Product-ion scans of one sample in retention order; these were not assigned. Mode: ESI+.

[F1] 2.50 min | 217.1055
121.0285 <0.06>;
126.0434 <0.05>;
138.0999 <0.04>;
147.0729 <0.08>;
155.0678 <0.85>;
156.0782 <0.16>;
173.1534 <0.48>;
174.0131 <0.06>;
185.1502 <0.09>;
199.1260 <1.00>

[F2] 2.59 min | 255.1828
109.1432 <0.05>;
137.0315 <0.04>;
155.0217 <0.11>;
173.0905 <0.78>;
187.0376 <1.00>;
223.2222 <0.08>;
237.2869 <0.25>

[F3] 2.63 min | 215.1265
88.1153 <0.14>;
97.1066 <0.21>;
154.0970 <0.74>;
155.1584 <0.13>;
156.0376 <1.00>;
158.1350 <0.19>;
159.1092 <0.39>;
173.1127 <0.11>;
179.1530 <0.33>;
180.1710 <0.15>;
197.2480 <0.09>;
198.0968 <0.04>

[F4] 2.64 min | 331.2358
185.1016 <1.00>;
187.0982 <0.09>;
199.1300 <0.21>;
256.1819 <0.11>;
270.2129 <0.07>

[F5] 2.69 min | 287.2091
155.0993 <0.15>;
226.1750 <0.41>;
255.1637 <1.00>;
270.2544 <0.07>

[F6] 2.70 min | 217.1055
72.0463 <0.11>;
85.0136 <0.63>;
86.1143 <0.07>;
87.0492 <0.12>;
111.0056 <0.16>;
124.0474 <0.05>;
128.1716 <0.11>;
130.9829 <0.06>;
141.1764 <0.58>;
142.1434 <0.39>;
142.8409 <0.07>;
147.1892 <0.52>;
148.1464 <0.04>;
155.1404 <0.85>;
173.1406 <0.84>;
175.2165 <0.13>;
185.1985 <1.00>;
186.2042 <0.51>;
188.2357 <0.13>;
189.0349 <0.08>;
199.2029 <0.63>

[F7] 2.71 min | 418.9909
90.9770 <0.07>;
104.9927 <0.88>;
172.9805 <0.21>;
186.9962 <1.00>;
254.9841 <0.07>;
268.9998 <0.07>

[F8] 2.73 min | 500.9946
104.9928 <0.37>;
172.9807 <0.12>;
186.9963 <1.00>;
254.9842 <0.19>;
268.9998 <0.37>

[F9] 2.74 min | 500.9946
268.9493 <0.06>;
336.9637 <0.07>;
350.8307 <0.09>;
418.2597 <0.11>;
419.0388 <1.00>;
432.9909 <0.69>

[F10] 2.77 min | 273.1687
69.0792 <0.07>;
87.0944 <0.09>;
173.0149 <0.15>;
190.9868 <0.05>;
212.1875 <1.00>;
213.1794 <0.10>;
214.1947 <0.16>;
215.2715 <0.18>;
237.0325 <0.09>;
241.0635 <0.10>;
242.1872 <0.14>;
245.0822 <0.07>

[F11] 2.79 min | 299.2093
155.1440 <0.14>;
184.2200 <0.04>;
198.1084 <1.00>;
199.1110 <0.07>;
225.2568 <0.05>;
229.1925 <0.06>;
255.1345 <0.07>;
256.1956 <0.17>;
267.2676 <0.19>;
281.2244 <0.05>

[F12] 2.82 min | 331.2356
185.1485 <1.00>;
187.1463 <0.10>;
199.1426 <0.20>;
256.2460 <0.10>;
270.2470 <0.06>

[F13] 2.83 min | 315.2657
254.2126 <1.00>;
315.2653 <0.40>

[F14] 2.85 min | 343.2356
116.0711 <0.19>;
199.1450 <0.33>;
201.1608 <1.00>;
282.2441 <0.53>;
343.2359 <0.59>

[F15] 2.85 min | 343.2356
199.1363 <0.13>;
201.1746 <1.00>;
282.2620 <0.66>

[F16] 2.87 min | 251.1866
117.0915 <0.14>;
128.9542 <1.00>;
165.0040 <0.05>

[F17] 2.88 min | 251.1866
59.0420 <0.46>;
117.0532 <1.00>;
129.0395 <0.08>;
174.9939 <0.82>;
191.1683 <0.05>;
233.1655 <0.32>

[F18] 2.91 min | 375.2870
173.1571 <0.05>;
181.1765 <0.04>;
184.1353 <0.14>;
198.2182 <0.34>;
210.2366 <0.04>;
211.1325 <0.07>;
214.2499 <0.19>;
221.1612 <0.05>;
224.2349 <0.06>;
245.2372 <0.11>;
247.1730 <0.08>;
254.3177 <0.06>;
273.2425 <0.05>;
275.3238 <0.30>;
293.0212 <0.15>;
296.3327 <0.88>;
313.3463 <0.09>;
314.3637 <1.00>;
316.9750 <0.12>;
357.3011 <0.25>

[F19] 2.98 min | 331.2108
104.9923 <0.01>;
185.1293 <0.05>;
187.1455 <0.01>;
199.1451 <0.01>;
270.2072 <0.01>;
270.2418 <0.01>;
331.2106 <1.00>

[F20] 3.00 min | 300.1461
100.9220 <0.01>;
105.8776 <0.01>;
106.0134 <0.01>;
202.0438 <0.01>;
202.0666 <0.01>;
205.8735 <0.01>;
212.1594 <0.01>;
232.0764 <0.01>;
254.2127 <0.05>;
255.2159 <0.02>;
268.2641 <0.01>;
281.7977 <0.01>;
282.2443 <0.01>;
300.1463 <1.00>

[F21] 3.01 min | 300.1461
99.0832 <0.07>;
103.0992 <0.07>;
129.8708 <0.06>;
171.1468 <0.05>;
172.2204 <0.06>;
198.2294 <0.07>;
203.2251 <0.12>;
208.1695 <0.08>;
209.1983 <0.07>;
212.1125 <0.10>;
226.2613 <0.04>;
238.2735 <0.22>;
242.2333 <0.06>;
246.2865 <0.05>;
254.2642 <0.54>;
272.2963 <0.05>;
282.0754 <0.42>;
283.2273 <1.00>

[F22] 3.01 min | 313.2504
250.2826 <0.06>;
252.1996 <1.00>;
268.2127 <0.37>;
285.3424 <0.05>;
295.2589 <0.17>

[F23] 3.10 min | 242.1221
101.1622 <0.19>;
120.8310 <0.05>;
167.2459 <0.07>;
209.3375 <0.29>;
224.2410 <1.00>;
225.2000 <0.65>

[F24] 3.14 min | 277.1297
151.1326 <0.09>;
171.2222 <0.31>;
175.2030 <0.07>;
177.0882 <0.11>;
195.1365 <0.13>;
203.1501 <0.98>;
212.9445 <0.07>;
215.1364 <0.31>;
217.0251 <0.08>;
219.2520 <0.49>;
230.2704 <0.09>;
231.2310 <0.45>;
234.2694 <0.14>;
239.2375 <0.09>;
241.3047 <0.36>;
258.2740 <0.05>;
259.2582 <1.00>

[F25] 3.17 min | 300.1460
99.8796 <0.01>;
114.0285 <0.01>;
131.9889 <0.01>;
157.0012 <0.01>;
239.1229 <0.01>;
254.2129 <0.05>;
254.2882 <0.01>;
255.2168 <0.01>;
268.2643 <0.01>;
300.1459 <1.00>

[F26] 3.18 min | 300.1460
85.0976 <0.07>;
90.0258 <0.08>;
102.0213 <0.11>;
115.9535 <0.10>;
125.0620 <0.11>;
154.8873 <0.06>;
164.1067 <0.10>;
191.1931 <0.07>;
198.0279 <0.37>;
200.1389 <0.07>;
203.0868 <0.13>;
210.2119 <0.10>;
217.1619 <0.10>;
224.2110 <0.14>;
240.0266 <0.14>;
242.0957 <0.27>;
256.1335 <0.23>;
265.2442 <0.18>;
268.2341 <1.00>;
269.2803 <0.08>;
271.3349 <0.23>;
281.1704 <0.15>;
283.2580 <0.70>

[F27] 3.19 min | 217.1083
121.1627 <0.06>;
129.1227 <0.34>;
142.1657 <0.19>;
155.1236 <0.77>;
158.0709 <0.37>;
173.1965 <0.88>;
199.1031 <1.00>

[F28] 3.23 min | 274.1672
116.0320 <0.11>;
138.0100 <0.12>;
172.1107 <1.00>;
173.2114 <0.10>;
196.0915 <0.24>;
199.9758 <0.17>;
206.1731 <0.10>;
215.1703 <0.24>;
223.2083 <0.23>;
227.9467 <0.20>;
229.2464 <0.25>;
239.0564 <0.39>;
242.2936 <0.32>;
257.2307 <0.10>

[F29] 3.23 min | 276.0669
172.1160 <0.02>;
173.1177 <0.02>;
276.0670 <1.00>

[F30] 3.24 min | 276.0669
171.1906 <0.18>;
171.9876 <0.05>;
185.0449 <0.12>;
206.9552 <0.07>;
218.2036 <1.00>;
232.2682 <0.05>;
258.1636 <0.07>

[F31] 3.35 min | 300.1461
120.0160 <0.05>;
135.0691 <0.09>;
167.1703 <0.08>;
171.2106 <0.05>;
205.1210 <0.06>;
223.1813 <0.07>;
231.2105 <0.11>;
238.2997 <1.00>;
239.2939 <0.13>;
254.2322 <0.76>;
264.3166 <0.09>;
282.2219 <0.60>;
283.2095 <0.42>

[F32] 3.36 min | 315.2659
187.0387 <0.06>;
254.2228 <1.00>;
284.2863 <0.11>;
297.2358 <0.20>

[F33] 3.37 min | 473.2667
173.1864 <0.05>;
287.1782 <0.07>;
341.2231 <0.04>;
372.7931 <0.07>;
375.0270 <0.04>;
381.0676 <0.10>;
405.1844 <0.04>;
413.0494 <0.05>;
415.1840 <0.08>;
415.8713 <0.09>;
417.3066 <0.04>;
427.2837 <0.04>;
441.2472 <0.04>;
455.2189 <0.33>;
456.3046 <1.00>;
464.4966 <0.23>

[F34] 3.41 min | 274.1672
107.1121 <1.00>;
151.1634 <0.38>;
153.1009 <0.11>;
186.0695 <0.21>;
192.1829 <0.18>;
212.2085 <0.09>;
239.0410 <0.94>;
242.1144 <0.26>

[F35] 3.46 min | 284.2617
131.9182 <0.02>;
143.8276 <0.02>;
149.1972 <0.02>;
157.9860 <0.02>;
165.0722 <0.02>;
169.2006 <0.02>;
172.9927 <0.02>;
183.8315 <0.02>;
184.1708 <0.03>;
226.9005 <0.02>;
249.1860 <0.07>;
266.2121 <0.05>;
266.2491 <0.12>;
267.1975 <0.02>;
284.2597 <1.00>

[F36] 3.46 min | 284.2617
179.0840 <0.06>;
181.8884 <0.05>;
184.2048 <0.08>;
195.1885 <0.05>;
197.1544 <0.06>;
221.2207 <0.08>;
238.1172 <0.05>;
249.2954 <0.36>;
252.2119 <0.09>;
266.2945 <1.00>;
267.1911 <0.83>

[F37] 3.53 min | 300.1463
81.0784 <0.07>;
145.1456 <0.16>;
155.2030 <0.12>;
238.2698 <1.00>;
254.2864 <0.91>;
268.3356 <0.28>;
269.1655 <0.09>;
283.3355 <0.65>

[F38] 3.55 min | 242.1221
163.1109 <0.02>;
176.0680 <0.02>;
195.2220 <0.02>;
207.1387 <0.02>;
215.9531 <0.02>;
239.8640 <0.01>;
242.1216 <1.00>

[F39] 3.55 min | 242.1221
71.0986 <0.08>;
111.1034 <0.18>;
140.0199 <0.08>;
151.1658 <0.16>;
198.1356 <0.16>;
207.2154 <0.33>;
208.2155 <0.30>;
210.0764 <0.50>;
214.1777 <0.28>;
225.0753 <1.00>

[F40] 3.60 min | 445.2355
341.2097 <0.06>;
354.3331 <0.04>;
363.1095 <0.08>;
385.1781 <0.09>;
387.1913 <0.05>;
414.8759 <0.04>;
426.7928 <0.11>;
428.0781 <0.12>;
429.1517 <1.00>;
437.0870 <0.13>

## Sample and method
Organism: Homo sapiens
MS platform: LTQ Orbitrap Velos
Material: cells
Time: 48 h
Treatment: viral protein NSP1 plasmid
Strain: HEK293T
Title: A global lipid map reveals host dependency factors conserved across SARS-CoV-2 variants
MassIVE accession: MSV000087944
